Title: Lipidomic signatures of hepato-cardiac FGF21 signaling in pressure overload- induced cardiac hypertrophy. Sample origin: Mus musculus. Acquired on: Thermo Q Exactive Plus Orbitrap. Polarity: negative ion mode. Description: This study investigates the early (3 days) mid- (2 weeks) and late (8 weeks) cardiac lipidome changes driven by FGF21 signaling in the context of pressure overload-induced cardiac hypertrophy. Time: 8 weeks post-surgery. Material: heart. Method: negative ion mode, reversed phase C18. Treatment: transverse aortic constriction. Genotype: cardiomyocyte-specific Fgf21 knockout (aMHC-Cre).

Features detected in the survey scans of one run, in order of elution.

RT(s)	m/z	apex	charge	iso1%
41	307.907	1.3e5	-	-
41	215.165	1.1e5	-	-
41	175.968	9.1e4	-	-
41	346.056	8.6e4	-	-
41	291.947	8.1e4	-	-
42	209.154	7.0e4	-	-
42	253.144	6.2e4	-	-
42	290.950	5.9e4	-	-
42	241.181	2.2e5	-	-
42	192.958	1.8e5	-	-
42	193.086	1.0e5	-	-
42	167.107	7.9e4	-	-
42	243.160	6.6e4	-	-
43	242.823	3.8e5	-	-
43	306.940	1.4e5	-	-
44	333.857	3.4e5	-	-
44	202.856	1.8e5	-	-
44	209.948	1.3e5	-	-
44	223.170	1.0e5	-	-
45	198.864	3.5e5	-	-
45	471.056	2.9e5	-	-
45	267.197	2.5e5	-	-
45	468.057	1.9e5	-	-
45	473.058	1.3e5	-	-
45	160.973	1.1e5	-	-
45	295.155	8.9e4	-	-
45	207.138	8.1e4	-	-
45	268.986	7.8e4	-	-
45	302.865	7.8e4	-	-
45	241.825	7.4e4	-	-
45	199.864	6.9e4	-	-
45	244.829	6.5e4	-	-
45	545.026	6.3e4	-	-
45	299.015	6.2e4	-	-
45	311.223	6.0e4	-	-
46	274.896	1.7e5	-	-
46	174.955	1.6e5	-	-
46	176.858	1.6e5	-	-
46	324.898	1.2e5	-	-
46	304.866	1.1e5	-	-
